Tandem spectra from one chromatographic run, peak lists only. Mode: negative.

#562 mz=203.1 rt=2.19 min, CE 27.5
116.0 31
142.0 13
158.2 16
159.0 100
160.1 2
173.0 2
186.0 26

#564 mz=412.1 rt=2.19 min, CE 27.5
203.0 100
204.1 3
207.1 22
208.1 77

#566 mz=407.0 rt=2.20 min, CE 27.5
203.0 100

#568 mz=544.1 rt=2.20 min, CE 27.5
159.1 3
203.0 100

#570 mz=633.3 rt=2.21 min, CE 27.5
429.1 100
430.2 32

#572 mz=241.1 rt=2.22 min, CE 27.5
197.0 100
198.1 9

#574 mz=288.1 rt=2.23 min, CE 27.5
206.0 8
208.0 100
209.1 11

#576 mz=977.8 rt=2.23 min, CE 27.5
616.3 25
733.5 26
740.9 43
773.1 81
774.1 69
783.3 25
813.7 33
832.2 33
858.2 46
858.9 50
874.9 98
894.8 61
941.7 71
945.2 48
947.1 100
959.4 89
960.3 28
961.1 28

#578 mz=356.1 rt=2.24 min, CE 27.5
194.1 100

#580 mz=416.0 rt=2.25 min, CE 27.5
373.3 6
399.0 100

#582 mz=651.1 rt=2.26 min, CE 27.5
293.1 2
568.0 6
568.8 3
581.2 5
581.9 3
590.0 45
590.8 7
611.5 2
619.8 11
620.7 11
631.9 3
633.0 28
634.0 6
641.9 100
642.6 34

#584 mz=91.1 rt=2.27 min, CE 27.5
59.0 8
70.9 9
88.9 5
91.0 100

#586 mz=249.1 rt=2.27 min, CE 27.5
73.9 2
113.0 4
130.9 100
174.0 8
205.0 3

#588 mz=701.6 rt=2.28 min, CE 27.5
559.0 2
568.0 11
581.2 5
590.0 65
590.9 12
670.6 37
671.4 5
677.4 7
678.1 11
683.5 29
684.4 5
692.5 100

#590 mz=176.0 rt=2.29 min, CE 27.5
132.1 1
148.0 7
149.0 1
157.0 1
175.9 100

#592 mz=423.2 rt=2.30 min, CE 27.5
217.0 100
218.1 12
249.1 3
261.1 8
379.1 40
380.1 4

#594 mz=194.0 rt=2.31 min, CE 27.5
122.1 8
123.0 100
124.1 3
135.0 20
194.0 90

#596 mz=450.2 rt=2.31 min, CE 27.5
244.2 2
288.2 14
316.1 5
328.1 2
330.2 6
360.2 100
361.3 14
372.1 3
390.2 13
406.1 2
414.2 3
432.2 12
433.2 2

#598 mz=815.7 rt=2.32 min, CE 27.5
426.3 6
446.3 4
685.6 3
753.8 3
762.9 6
775.5 8
776.6 4
784.6 100
785.4 21
788.6 12
791.8 5
793.4 12
794.2 17
797.4 52
798.1 48
799.0 3
800.7 3
806.5 66

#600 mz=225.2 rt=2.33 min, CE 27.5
80.9 22
81.9 2
82.9 100
124.9 8
130.0 6
143.1 29
180.1 4
181.0 9
182.1 2
192.1 2
196.2 2
205.2 2
207.1 63
208.2 7
209.2 4
225.2 3

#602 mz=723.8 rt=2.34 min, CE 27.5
477.6 35
513.1 26
543.2 27
577.6 32
596.3 29
607.1 51
611.6 35
625.3 24
626.2 24
665.4 41
678.7 47
679.4 41
687.5 31
691.7 71
692.8 43
695.0 30
704.5 100
705.5 64

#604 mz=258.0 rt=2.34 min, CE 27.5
170.0 2
178.0 5
199.0 100
213.9 4
240.0 9

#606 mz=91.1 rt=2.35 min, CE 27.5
59.0 7
71.0 12
89.0 6
91.0 100

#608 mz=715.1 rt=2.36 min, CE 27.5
554.4 3
632.2 13
645.2 8
654.1 47
654.8 9
670.0 3
671.3 18
672.2 4
675.1 6
684.2 47
684.9 10
690.4 5
691.8 7
693.1 5
697.0 69
697.9 11
706.0 100
707.0 4

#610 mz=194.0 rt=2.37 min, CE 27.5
122.0 6
122.9 100
124.0 9
135.0 24
149.1 4
151.1 3
175.0 5
176.1 3
176.9 3
194.1 55

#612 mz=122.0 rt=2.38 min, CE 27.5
77.0 1
77.9 12
121.9 100

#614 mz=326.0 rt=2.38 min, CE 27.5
206.0 9
281.4 6
282.1 100
283.1 9

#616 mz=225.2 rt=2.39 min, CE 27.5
81.0 15
82.9 100
84.0 4
125.0 9
126.1 3
143.1 26
180.2 2
181.0 2
192.1 5
206.6 4
207.2 55
208.1 4
209.0 10

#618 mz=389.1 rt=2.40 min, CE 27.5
231.0 3
233.1 25
245.2 6
248.2 3
259.1 4
263.1 18
264.1 5
265.2 6
277.1 13
278.1 4
289.2 10
307.2 84
308.4 18
309.1 100
310.2 14
344.3 6
345.1 4
370.1 4

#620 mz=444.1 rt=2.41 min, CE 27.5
190.0 3
192.0 24
207.1 11
236.0 3
283.1 4
383.1 27
384.2 2
400.1 100
401.2 3
427.0 53
428.1 3

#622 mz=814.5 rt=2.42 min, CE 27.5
426.3 2
443.3 3
554.3 100
555.4 28
572.4 2
668.4 2
760.4 2
778.5 18
779.5 7
796.5 60
797.4 18

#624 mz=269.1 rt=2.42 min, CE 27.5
112.9 3
124.1 2
131.0 43
150.1 3
176.0 4
181.1 6
194.1 12
207.1 8
225.1 38
241.1 3
251.1 100
255.0 12

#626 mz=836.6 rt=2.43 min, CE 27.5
466.3 5
519.3 4
576.3 100
577.4 35
594.3 21
595.3 8
646.4 7
647.5 3
662.4 3
690.5 8
705.2 6
706.3 4
774.5 3
782.4 6
800.5 43
801.4 24
818.4 61
819.4 25

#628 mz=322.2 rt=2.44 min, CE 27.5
160.0 100
161.0 8

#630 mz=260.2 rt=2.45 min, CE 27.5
131.0 100
132.1 10
186.0 7
199.0 9
215.4 2
216.1 12
217.1 32
224.1 2
241.1 3
243.1 2

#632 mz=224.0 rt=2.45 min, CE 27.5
191.9 100

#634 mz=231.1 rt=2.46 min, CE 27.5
74.0 83
155.9 100
157.0 5
187.1 6
188.1 6
213.2 4

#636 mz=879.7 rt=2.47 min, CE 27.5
446.2 3
554.3 6
647.0 5
839.8 16
840.5 7
847.6 4
848.7 100
849.6 20
852.6 15
853.5 6
855.7 6
857.7 26
858.7 7
860.5 5
861.7 94
862.6 33
869.3 3
870.5 32

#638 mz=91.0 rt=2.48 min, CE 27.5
58.8 6
70.9 9
88.9 5
90.9 100

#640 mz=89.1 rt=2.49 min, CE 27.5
88.0 8
89.0 100

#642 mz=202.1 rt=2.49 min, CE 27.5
114.0 6
130.1 27
139.9 5
158.0 100
159.1 5
184.2 3
202.1 3

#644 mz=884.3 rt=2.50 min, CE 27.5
755.6 5
764.4 21
765.0 14
773.6 100
774.4 3
865.1 3
866.0 8
867.1 3

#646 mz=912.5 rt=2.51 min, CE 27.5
792.3 11
793.0 8
801.5 100
802.4 14

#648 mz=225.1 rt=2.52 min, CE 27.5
80.9 18
82.9 100
84.1 2
124.9 8
143.0 25
180.1 3
192.0 28
193.0 4
194.0 3
207.1 61
208.2 6
208.9 3

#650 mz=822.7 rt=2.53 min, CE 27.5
426.3 4
446.2 6
692.6 2
769.7 6
782.7 11
783.6 3
791.7 90
792.5 17
795.6 9
796.4 2
798.7 6
800.7 33
801.7 5
804.7 100
805.5 13
813.4 39
814.0 12

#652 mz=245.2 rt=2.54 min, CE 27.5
116.0 4
201.0 3
203.0 100
204.1 11
226.1 3

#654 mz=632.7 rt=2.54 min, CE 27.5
380.3 9
409.3 13
467.0 10
534.0 9
560.1 10
573.2 23
587.8 34
588.5 12
589.5 11
591.7 10
602.1 24
602.9 35
611.0 25
613.4 39
614.4 100
615.4 37
616.1 19
618.9 11

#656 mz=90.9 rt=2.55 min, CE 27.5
59.0 5
70.9 10
89.1 5
90.9 100

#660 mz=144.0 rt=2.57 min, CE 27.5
143.1 13
143.9 100

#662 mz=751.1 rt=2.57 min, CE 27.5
377.2 9
407.2 11
474.3 13
504.2 75
505.1 16
706.0 17
706.8 16
707.6 15
720.1 73
720.8 10
727.1 12
728.0 9
728.9 18
729.6 12
732.8 34
733.4 60
734.3 16
742.0 100

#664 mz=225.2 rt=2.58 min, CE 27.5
80.9 14
82.9 100
125.0 6
143.1 23
180.8 2
192.0 9
193.0 5
207.2 61
208.1 5
208.9 5

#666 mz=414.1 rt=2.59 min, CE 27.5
190.0 16
192.1 3
275.3 3
293.2 4
294.1 5
311.2 2
323.1 3
334.1 4
341.0 50
352.3 5
353.2 26
354.2 3
355.1 3
370.3 3
378.1 3
379.2 3
396.3 32
397.1 100

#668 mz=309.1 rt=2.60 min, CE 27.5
265.1 100
266.1 8

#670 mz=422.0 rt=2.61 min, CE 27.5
334.1 7
378.1 36
405.0 100
406.0 2

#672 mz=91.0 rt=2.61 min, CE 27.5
59.0 5
70.9 9
88.9 5
91.0 100

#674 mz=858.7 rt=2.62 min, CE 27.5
726.1 4
748.1 19
748.9 7
757.0 13
785.9 3
814.3 4
818.1 6
819.1 4
827.1 100
828.0 24
828.7 6
836.3 26
837.1 8
840.2 74
841.2 19
842.1 14
848.9 59
849.7 25

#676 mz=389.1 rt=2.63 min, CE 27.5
195.0 4
230.0 3
231.2 3
233.2 3
245.1 7
248.1 8
263.1 34
264.1 5
289.1 15
290.1 2
292.1 3
307.0 100
308.1 14
309.1 4

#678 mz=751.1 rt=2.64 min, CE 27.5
377.2 8
407.2 9
474.3 9
504.2 62
505.3 16
690.1 15
698.2 5
707.5 8
710.9 7
720.0 53
720.9 8
727.1 15
729.1 29
732.8 39
733.5 48
736.0 8
737.1 15
742.0 100

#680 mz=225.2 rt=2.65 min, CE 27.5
81.0 15
82.9 100
84.0 3
124.9 7
143.0 23
192.0 6
207.0 53
208.0 6
209.0 10

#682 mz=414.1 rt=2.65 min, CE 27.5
190.0 17
192.0 2
293.2 3
294.1 2
311.2 3
323.0 2
334.1 4
338.0 2
341.0 45
342.2 4
353.1 30
354.1 6
355.1 6
370.2 3
378.2 3
396.1 21
397.1 100
398.2 7

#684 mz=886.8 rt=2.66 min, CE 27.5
446.3 3
554.4 7
555.4 4
756.7 4
834.2 3
837.9 3
846.8 12
847.6 6
855.4 64
856.2 73
859.7 12
860.7 2
862.7 6
864.5 12
865.1 16
868.7 100
869.5 20
877.6 28

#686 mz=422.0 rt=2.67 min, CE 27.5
334.0 7
378.0 35
405.0 100
406.0 2

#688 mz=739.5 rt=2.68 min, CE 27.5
436.1 27
517.3 22
627.4 100
640.5 28
645.3 38
676.9 42
677.9 29
685.9 53
689.4 27
694.1 31
695.4 64
699.4 31
708.5 32
716.1 48
720.2 54
721.0 71
721.8 54
722.4 71

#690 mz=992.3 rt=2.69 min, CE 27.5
667.2 8
711.3 15
792.4 17
793.4 7
810.3 48
811.3 19
837.5 5
876.2 8
889.4 40
890.4 21
930.3 76
931.4 36
933.3 12
934.4 6
948.3 100
949.5 38
974.2 45
975.3 17

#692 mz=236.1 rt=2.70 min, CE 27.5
87.9 100
88.9 3
103.1 3
118.0 2
146.9 77
148.1 7
164.1 35
164.9 3
174.2 5
175.0 2
192.1 31
193.1 4
218.1 6
220.3 6

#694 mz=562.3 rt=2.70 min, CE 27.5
190.0 5
192.1 4
383.1 52
384.2 5
400.1 93
401.2 5
454.0 4
470.1 4
471.6 10
472.4 34
532.0 4
540.3 14
541.1 15
543.6 5
544.3 6
552.0 6
553.5 100
554.4 25

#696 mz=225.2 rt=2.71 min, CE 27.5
80.9 18
82.9 100
84.0 4
125.1 7
143.0 26
186.1 3
192.1 11
194.1 3
206.1 3
207.2 51
208.2 3

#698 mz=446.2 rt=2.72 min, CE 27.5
334.1 9
364.1 14
365.3 3
366.2 100
367.3 16

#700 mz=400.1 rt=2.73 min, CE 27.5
190.0 10
192.1 40
207.1 18
383.1 100

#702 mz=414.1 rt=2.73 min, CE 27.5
282.0 3
338.1 36
355.1 100
396.1 6
397.2 3

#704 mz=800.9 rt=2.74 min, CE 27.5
383.1 13
400.1 100

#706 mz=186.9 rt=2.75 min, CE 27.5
79.9 20
80.9 20
107.0 41
107.9 1
125.1 1
186.9 100

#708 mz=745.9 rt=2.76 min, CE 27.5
344.2 24
345.1 35
400.1 20
401.1 20
422.1 26
664.8 21
666.1 19
670.2 20
675.6 23
697.5 21
699.7 46
701.6 67
713.5 25
723.6 28
727.4 100
728.2 40
729.5 18
737.3 24

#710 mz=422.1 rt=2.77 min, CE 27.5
287.0 3
405.1 100
406.2 10

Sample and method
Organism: Rattus norvegicus
Mass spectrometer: Thermo Q Exactive Orbitrap
Sample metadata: material: brain tissue; method: negative mode, reversed phase C18-PFP; chromatography: Reversed phase; ACE Excel 2 C18-PFP (100 x 2.1mm, 2um)
Study: Cocaine administration and withdrawal
